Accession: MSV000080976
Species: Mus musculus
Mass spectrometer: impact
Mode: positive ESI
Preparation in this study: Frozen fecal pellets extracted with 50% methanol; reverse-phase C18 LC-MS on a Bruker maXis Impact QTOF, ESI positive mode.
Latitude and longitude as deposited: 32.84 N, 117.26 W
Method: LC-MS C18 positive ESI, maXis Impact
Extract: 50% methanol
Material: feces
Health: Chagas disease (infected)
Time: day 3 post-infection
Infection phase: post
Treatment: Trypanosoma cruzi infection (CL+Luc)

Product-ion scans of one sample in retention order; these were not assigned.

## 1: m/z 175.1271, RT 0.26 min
70.071 (999), 71.055 (42), 71.074 (46), 72.082 (31), 84.086 (59), 87.048 (38), 98.065 (35), 101.012 (33), 113.075 (207), 116.075 (61), 119.023 (44), 130.102 (139), 131.024 (43), 158.097 (33), 159.082 (99), 161.034 (36)

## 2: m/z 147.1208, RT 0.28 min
67.060 (37), 69.062 (22), 84.049 (358), 84.086 (999), 85.052 (38), 85.089 (43), 101.013 (25), 103.028 (22), 119.024 (21), 130.091 (37), 133.037 (36)

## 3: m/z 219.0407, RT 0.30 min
83.002 (93), 84.085 (77), 101.013 (647), 111.008 (98), 113.012 (187), 119.023 (981), 120.025 (145), 121.021 (92), 129.007 (819), 131.006 (101), 131.023 (290), 132.025 (65), 137.034 (338), 139.032 (67), 143.023 (306), 147.018 (999), 148.019 (99), 149.016 (107), 149.032 (101), 161.034 (299), 165.028 (66), 173.033 (84)

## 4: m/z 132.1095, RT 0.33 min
69.075 (83), 70.071 (119), 74.032 (51), 84.050 (77), 84.086 (182), 86.101 (999), 87.106 (121), 98.982 (81), 102.016 (55), 103.029 (60), 107.007 (87), 112.027 (49), 121.038 (64)

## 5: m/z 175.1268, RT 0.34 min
70.071 (999), 72.087 (92), 82.070 (53), 84.084 (78), 84.965 (75), 86.997 (79), 98.980 (76), 101.013 (99), 113.012 (143), 113.075 (394), 116.075 (157), 119.023 (292), 130.101 (154), 131.023 (156), 133.040 (71), 137.033 (70), 143.022 (132), 149.033 (90), 155.025 (68), 159.081 (129), 161.033 (184), 173.034 (63)

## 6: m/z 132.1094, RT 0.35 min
69.075 (127), 70.070 (50), 74.030 (40), 84.049 (39), 84.085 (124), 86.101 (999), 87.103 (55)

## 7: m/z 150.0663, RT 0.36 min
61.017 (356), 68.988 (192), 74.030 (85), 82.018 (99), 84.049 (999), 85.052 (113), 86.997 (642), 87.031 (131), 87.998 (107), 96.993 (180), 98.979 (85), 100.028 (191), 104.057 (168), 105.007 (443), 110.014 (119), 110.040 (281), 123.018 (389), 124.021 (98), 128.024 (360), 133.036 (162), 135.033 (754), 146.034 (146)

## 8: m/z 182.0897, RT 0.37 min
77.043 (59), 84.086 (30), 91.059 (999), 92.061 (46), 95.054 (468), 96.057 (31), 103.058 (39), 105.048 (158), 107.053 (247), 109.067 (36), 118.069 (86), 119.053 (679), 120.055 (47), 123.048 (495), 124.052 (30), 131.023 (65), 136.079 (745), 137.083 (44), 147.048 (54), 149.031 (45), 165.059 (26), 174.989 (28)

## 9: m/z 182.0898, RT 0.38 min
77.043 (44), 84.085 (39), 91.059 (999), 92.062 (52), 95.053 (437), 103.058 (28), 105.049 (135), 107.054 (201), 109.069 (54), 113.012 (28), 118.068 (86), 119.053 (675), 120.058 (34), 123.048 (482), 124.052 (31), 131.022 (30), 135.073 (24), 136.079 (753), 137.084 (47), 147.047 (99), 149.033 (33), 165.057 (25)

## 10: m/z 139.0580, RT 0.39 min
66.040 (32), 81.050 (44), 82.044 (63), 92.029 (68), 93.049 (999), 94.046 (156), 95.065 (217), 97.043 (81), 110.039 (353), 111.042 (63), 119.039 (470), 120.043 (32), 121.043 (501), 122.046 (61), 137.049 (677)

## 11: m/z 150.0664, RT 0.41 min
61.017 (593), 62.017 (59), 74.029 (263), 84.049 (638), 85.033 (85), 86.999 (128), 87.032 (118), 96.994 (80), 98.981 (73), 102.059 (131), 104.058 (135), 105.007 (366), 107.040 (79), 109.054 (95), 110.039 (603), 123.018 (86), 128.023 (99), 128.049 (156), 133.036 (174), 134.050 (59), 135.034 (999), 146.031 (62)

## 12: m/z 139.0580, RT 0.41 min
66.040 (56), 68.054 (21), 82.043 (57), 92.028 (44), 93.049 (999), 94.045 (105), 95.064 (110), 110.038 (277), 111.041 (25), 119.039 (366), 120.024 (23), 120.041 (51), 121.043 (465), 122.048 (31), 137.050 (653)

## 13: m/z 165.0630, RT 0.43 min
65.042 (66), 70.072 (44), 77.043 (193), 84.085 (223), 84.964 (108), 86.102 (56), 91.058 (387), 95.053 (999), 103.059 (123), 105.049 (558), 107.056 (49), 110.076 (66), 119.053 (351), 120.057 (61), 123.048 (326), 124.051 (57), 135.036 (49), 147.047 (85), 149.050 (200), 150.059 (46), 153.044 (49), 159.037 (52)

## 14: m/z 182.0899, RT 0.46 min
77.043 (42), 84.085 (26), 91.059 (999), 92.062 (52), 95.054 (487), 103.058 (32), 105.049 (126), 107.053 (190), 109.069 (44), 117.061 (23), 118.069 (91), 119.053 (684), 120.058 (37), 121.069 (22), 123.048 (560), 124.051 (26), 131.023 (25), 136.080 (747), 137.082 (37), 147.047 (85), 165.057 (24)

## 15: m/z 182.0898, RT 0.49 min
77.043 (28), 91.059 (999), 92.062 (50), 95.053 (467), 103.058 (37), 105.049 (115), 107.053 (189), 109.069 (47), 118.070 (74), 119.053 (619), 120.057 (33), 123.048 (493), 136.079 (675), 137.082 (36), 147.047 (75)

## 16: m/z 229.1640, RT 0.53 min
70.069 (173), 84.048 (104), 84.086 (108), 86.101 (133), 96.085 (60), 110.074 (98), 114.058 (68), 114.094 (54), 116.077 (48), 124.081 (60), 129.105 (40), 130.089 (55), 142.090 (999), 143.021 (40), 161.037 (47), 184.015 (51), 196.063 (56), 227.143 (45)

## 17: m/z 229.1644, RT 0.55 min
70.071 (183), 84.085 (93), 86.101 (73), 96.085 (103), 110.067 (64), 114.060 (55), 116.076 (87), 124.080 (60), 129.105 (45), 130.088 (58), 142.090 (999), 143.094 (68), 147.116 (49), 149.109 (70), 196.065 (63)

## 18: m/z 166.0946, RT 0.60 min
77.043 (46), 79.058 (36), 91.059 (74), 93.073 (59), 95.053 (60), 103.058 (671), 104.063 (51), 105.048 (121), 107.053 (22), 120.085 (999), 121.088 (59)

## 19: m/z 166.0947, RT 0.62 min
77.043 (44), 79.059 (51), 91.059 (72), 93.074 (62), 95.054 (54), 103.058 (736), 104.062 (48), 105.049 (123), 119.076 (24), 120.085 (999), 121.088 (70)

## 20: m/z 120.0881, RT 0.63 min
77.044 (284), 91.058 (350), 92.059 (49), 93.067 (46), 95.053 (294), 102.050 (97), 103.059 (999), 104.060 (141), 105.049 (634), 106.051 (79), 118.069 (42), 120.084 (114)

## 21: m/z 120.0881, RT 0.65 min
72.086 (58), 77.044 (287), 78.047 (32), 91.059 (389), 92.063 (37), 95.054 (338), 96.055 (32), 102.051 (129), 103.058 (999), 104.062 (135), 105.049 (694), 118.070 (139), 120.084 (138)

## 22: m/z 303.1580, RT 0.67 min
70.071 (63), 72.087 (191), 84.050 (175), 84.086 (70), 86.101 (354), 110.075 (999), 111.078 (63), 120.085 (266), 121.068 (71), 124.043 (62), 129.107 (88), 130.055 (81), 130.090 (109), 133.061 (62), 137.050 (122), 141.070 (105), 143.122 (267), 144.126 (89), 162.057 (88), 183.115 (69), 198.989 (79), 202.065 (70)

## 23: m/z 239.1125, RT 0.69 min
84.085 (126), 86.101 (64), 91.059 (132), 95.052 (66), 110.076 (63), 119.053 (360), 123.048 (509), 128.110 (86), 130.089 (57), 135.086 (56), 136.045 (67), 136.079 (999), 137.083 (75), 143.021 (62), 147.050 (205), 147.118 (52), 165.060 (209), 179.056 (53), 182.084 (73)

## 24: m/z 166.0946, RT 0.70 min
77.044 (37), 79.059 (51), 91.059 (67), 93.074 (67), 95.054 (45), 103.058 (718), 104.062 (45), 105.049 (115), 107.053 (24), 120.085 (999), 121.088 (65)

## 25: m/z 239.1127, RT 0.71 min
84.050 (61), 84.084 (115), 91.059 (158), 98.981 (49), 110.074 (58), 118.073 (45), 119.021 (65), 119.052 (413), 123.048 (272), 130.090 (83), 136.079 (999), 137.083 (91), 146.063 (51), 147.047 (222), 158.092 (45), 162.061 (51), 165.057 (327), 173.029 (45), 182.083 (84), 196.104 (56), 210.110 (44)

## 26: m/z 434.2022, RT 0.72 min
72.087 (221), 110.075 (175), 120.084 (353), 127.090 (318), 137.048 (501), 147.115 (158), 169.100 (999), 173.131 (150), 183.120 (193), 187.117 (191), 189.092 (264), 201.073 (597), 215.088 (200), 217.085 (171), 235.060 (229), 240.179 (175), 272.145 (296), 304.122 (190), 306.135 (169), 323.159 (594), 392.179 (479), 416.187 (269)

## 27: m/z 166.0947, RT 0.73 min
77.044 (42), 79.059 (46), 91.059 (80), 93.074 (66), 95.054 (54), 103.058 (732), 104.062 (53), 105.049 (121), 107.053 (22), 120.085 (999), 121.088 (61)

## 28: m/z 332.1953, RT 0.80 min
72.086 (38), 86.102 (165), 101.075 (29), 103.060 (43), 110.075 (29), 116.076 (27), 120.085 (999), 121.088 (132), 129.106 (28), 130.055 (88), 147.078 (39), 147.119 (25), 149.063 (68), 152.074 (37), 157.136 (62), 166.089 (491), 167.093 (115), 173.132 (97), 185.133 (25), 187.149 (48), 215.142 (36), 264.035 (28)

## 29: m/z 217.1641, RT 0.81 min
70.071 (260), 72.086 (999), 73.088 (49), 74.065 (49), 84.085 (93), 86.101 (355), 102.061 (40), 110.077 (60), 116.075 (609), 117.076 (44), 118.091 (60), 119.024 (51), 129.005 (55), 130.094 (76), 136.082 (45), 147.018 (73)

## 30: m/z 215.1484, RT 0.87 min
70.071 (498), 72.086 (653), 84.086 (79), 116.074 (999), 117.079 (51), 118.091 (63)

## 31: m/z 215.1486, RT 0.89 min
70.070 (413), 71.074 (49), 72.086 (578), 84.085 (85), 86.100 (65), 110.075 (124), 116.075 (999)

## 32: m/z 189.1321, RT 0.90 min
69.076 (49), 84.085 (160), 86.101 (999), 130.089 (49), 132.107 (172)

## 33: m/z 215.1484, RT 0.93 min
70.070 (449), 72.086 (348), 84.084 (79), 84.964 (98), 86.102 (119), 110.074 (62), 116.075 (999)

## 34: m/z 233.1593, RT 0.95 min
69.076 (61), 74.065 (968), 75.070 (56), 84.049 (80), 84.087 (61), 86.101 (999), 110.074 (111), 120.085 (88), 129.110 (53), 130.090 (88), 132.105 (621), 142.127 (289), 169.137 (117), 187.148 (257)

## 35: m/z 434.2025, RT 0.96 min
127.091 (257), 132.103 (94), 159.063 (152), 169.101 (999), 183.115 (110), 198.161 (116), 201.072 (653), 218.099 (98), 240.174 (203), 257.201 (212), 266.101 (129), 272.146 (192), 289.171 (205), 306.131 (219), 323.157 (350), 347.158 (140), 374.169 (143), 375.154 (98), 392.180 (429), 406.194 (105), 416.174 (204), 417.168 (115)

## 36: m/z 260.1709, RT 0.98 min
83.065 (307), 84.049 (999), 84.085 (98), 85.050 (43), 86.101 (850), 101.075 (110), 110.075 (40), 120.085 (41), 129.069 (165), 129.108 (80), 130.053 (46), 130.069 (53), 131.003 (43), 132.105 (420), 141.072 (45), 143.121 (68), 152.114 (78), 196.148 (245), 197.131 (456), 198.134 (60), 242.153 (549), 243.139 (92)

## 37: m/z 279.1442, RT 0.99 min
70.071 (124), 72.084 (50), 84.051 (60), 84.087 (87), 91.061 (77), 110.076 (112), 116.074 (277), 119.053 (156), 120.083 (260), 130.089 (87), 132.962 (79), 136.080 (999), 137.083 (86), 165.059 (64), 182.085 (55), 219.191 (54), 235.184 (207)

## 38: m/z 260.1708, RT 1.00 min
83.065 (564), 84.049 (981), 84.085 (65), 86.102 (999), 87.103 (48), 101.077 (60), 110.063 (43), 129.068 (81), 132.105 (363), 133.107 (45), 143.121 (115), 152.110 (51), 196.147 (199), 197.132 (481), 198.119 (59), 242.153 (510), 243.144 (78)

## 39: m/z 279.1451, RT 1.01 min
70.071 (138), 72.086 (90), 84.085 (95), 91.059 (145), 102.061 (52), 110.076 (141), 116.074 (237), 119.051 (137), 120.085 (186), 129.108 (65), 134.061 (68), 136.080 (999), 137.084 (87), 235.186 (126)

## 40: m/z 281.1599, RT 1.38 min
70.070 (69), 72.086 (120), 91.058 (155), 110.074 (32), 113.112 (38), 116.074 (203), 119.052 (131), 123.045 (29), 123.083 (33), 132.084 (27), 134.064 (35), 136.079 (999), 137.082 (107), 141.106 (33), 147.048 (27), 149.022 (32), 165.058 (123), 182.081 (60), 235.149 (43)

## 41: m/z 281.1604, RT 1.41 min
70.069 (26), 72.085 (150), 84.085 (33), 91.060 (166), 107.054 (26), 116.074 (191), 118.066 (31), 119.053 (183), 120.086 (45), 123.046 (51), 123.082 (43), 134.063 (62), 136.080 (999), 137.050 (39), 137.083 (77), 147.047 (27), 147.117 (28), 149.025 (38), 156.077 (29), 165.057 (96), 182.084 (47), 235.150 (40)

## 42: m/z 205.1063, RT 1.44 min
91.059 (116), 115.059 (136), 116.056 (35), 117.064 (92), 118.069 (999), 119.071 (52), 130.069 (209), 131.073 (35), 132.085 (254), 142.069 (284), 143.077 (391), 144.085 (500), 146.064 (977), 147.067 (90), 155.067 (55), 159.095 (205), 170.062 (177), 188.073 (169)

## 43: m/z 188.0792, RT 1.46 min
84.086 (146), 84.963 (58), 86.103 (47), 91.059 (234), 115.058 (418), 116.063 (51), 117.063 (135), 118.069 (999), 118.971 (34), 119.071 (90), 128.053 (42), 142.069 (344), 143.077 (867), 144.085 (251), 146.065 (385), 147.068 (38), 155.062 (58), 170.065 (117)

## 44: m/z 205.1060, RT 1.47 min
91.059 (79), 115.058 (228), 116.060 (28), 117.062 (124), 118.069 (941), 119.072 (65), 130.069 (170), 132.085 (340), 133.088 (34), 142.069 (226), 143.077 (474), 144.084 (479), 145.089 (32), 146.064 (999), 147.067 (82), 155.064 (58), 159.096 (187), 160.079 (48), 170.064 (208), 188.074 (159)

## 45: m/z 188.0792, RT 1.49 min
84.087 (77), 86.102 (40), 91.059 (254), 115.058 (310), 116.065 (63), 117.061 (206), 118.069 (999), 119.072 (36), 130.086 (23), 132.084 (27), 142.069 (221), 143.076 (774), 144.083 (245), 145.089 (29), 146.063 (330), 155.063 (55), 170.063 (95), 188.076 (30)

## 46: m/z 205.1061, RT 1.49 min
91.059 (58), 115.058 (213), 116.063 (40), 117.062 (127), 118.069 (899), 119.071 (60), 130.069 (184), 132.085 (304), 133.088 (36), 142.068 (195), 143.076 (477), 144.084 (489), 145.087 (31), 146.064 (999), 147.067 (57), 155.063 (57), 159.096 (174), 160.081 (24), 170.063 (181), 188.074 (181)

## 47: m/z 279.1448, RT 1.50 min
70.068 (73), 72.088 (36), 86.101 (46), 91.059 (180), 110.076 (37), 116.074 (299), 119.053 (195), 120.057 (32), 136.080 (999), 137.084 (75), 147.046 (32), 156.080 (48), 157.105 (31), 185.987 (34), 235.146 (50)

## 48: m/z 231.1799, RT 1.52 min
69.076 (111), 70.071 (186), 84.087 (96), 86.101 (999), 87.104 (52), 95.053 (40), 116.076 (107)

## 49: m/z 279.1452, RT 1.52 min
70.071 (36), 91.058 (175), 107.054 (33), 110.076 (56), 116.074 (199), 118.068 (29), 119.053 (213), 120.086 (47), 134.064 (78), 136.079 (999), 137.082 (116), 147.047 (33), 149.026 (34), 188.926 (33), 235.143 (57)

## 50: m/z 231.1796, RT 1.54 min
69.075 (123), 70.071 (217), 72.085 (79), 84.084 (70), 86.101 (999), 116.074 (107), 130.089 (47)

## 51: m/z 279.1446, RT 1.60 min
70.069 (40), 86.103 (30), 91.059 (168), 103.058 (26), 107.053 (24), 116.074 (281), 118.067 (33), 119.053 (255), 120.087 (74), 122.074 (25), 123.082 (39), 129.105 (47), 136.079 (999), 137.083 (116), 149.025 (32), 185.991 (27), 201.051 (25)

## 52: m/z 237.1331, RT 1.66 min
84.086 (58), 86.101 (73), 103.058 (55), 107.054 (710), 110.074 (119), 120.085 (999), 121.088 (89), 149.060 (50), 166.088 (173), 220.139 (76)

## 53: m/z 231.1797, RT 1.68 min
69.076 (65), 70.071 (110), 72.086 (176), 86.101 (999), 87.105 (50), 110.076 (48), 116.076 (90), 120.085 (24)

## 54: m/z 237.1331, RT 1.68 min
84.086 (85), 103.059 (98), 107.053 (228), 120.085 (999), 121.088 (49), 131.051 (48), 132.085 (41), 149.069 (55), 166.089 (181), 220.137 (61)

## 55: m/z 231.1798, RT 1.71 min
69.076 (117), 72.085 (340), 86.101 (999), 87.103 (33), 116.075 (123), 120.087 (35), 132.106 (71)

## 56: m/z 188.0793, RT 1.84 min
91.058 (220), 115.058 (356), 116.064 (59), 117.063 (187), 118.069 (999), 119.073 (45), 128.052 (22), 142.069 (326), 143.076 (842), 144.084 (292), 145.069 (24), 146.064 (336), 155.064 (71), 170.064 (94)

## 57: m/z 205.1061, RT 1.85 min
91.058 (70), 115.058 (195), 116.061 (33), 117.062 (123), 118.069 (972), 119.072 (47), 130.069 (186), 131.074 (21), 132.084 (333), 133.088 (23), 142.069 (224), 143.076 (502), 144.084 (529), 145.087 (30), 146.064 (999), 147.067 (61), 155.063 (51), 159.095 (188), 160.079 (34), 170.063 (222), 171.067 (22), 188.074 (146)

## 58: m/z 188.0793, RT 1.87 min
91.059 (174), 115.058 (411), 116.064 (58), 117.062 (181), 118.069 (999), 119.072 (65), 141.059 (28), 142.069 (290), 143.076 (858), 144.084 (283), 146.064 (401), 155.063 (71), 170.064 (104), 188.076 (24)

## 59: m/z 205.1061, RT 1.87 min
91.058 (69), 115.058 (198), 116.064 (27), 117.062 (133), 118.069 (973), 119.072 (65), 130.069 (167), 131.075 (21), 132.084 (339), 142.069 (236), 143.076 (500), 144.084 (480), 145.087 (33), 146.064 (999), 147.068 (79), 155.064 (49), 159.095 (173), 160.081 (38), 170.063 (194), 188.074 (165)

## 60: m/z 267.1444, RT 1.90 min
72.088 (33), 74.064 (63), 91.059 (54), 103.058 (55), 110.076 (36), 113.967 (33), 120.085 (580), 121.087 (47), 129.105 (29), 137.063 (999), 138.068 (94), 139.057 (31), 144.082 (31), 146.063 (40), 149.013 (29), 158.098 (30), 166.088 (82), 179.078 (47), 188.072 (37), 250.147 (176)

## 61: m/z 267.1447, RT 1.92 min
72.084 (53), 74.066 (105), 84.085 (53), 103.057 (32), 120.084 (443), 121.086 (30), 122.037 (29), 130.091 (41), 131.006 (56), 131.054 (29), 137.064 (999), 138.067 (73), 146.064 (29), 151.078 (30), 166.090 (96), 175.118 (25), 176.107 (27), 179.071 (34), 188.073 (51), 250.124 (31), 250.147 (79)

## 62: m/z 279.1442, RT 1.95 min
70.069 (72), 91.059 (221), 116.074 (369), 118.068 (21), 119.053 (273), 120.084 (119), 136.079 (999), 137.082 (94), 174.973 (20)

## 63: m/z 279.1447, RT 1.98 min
70.070 (37), 91.059 (188), 116.075 (275), 119.052 (162), 120.084 (178), 136.079 (999), 137.084 (69), 147.048 (24), 166.090 (24)
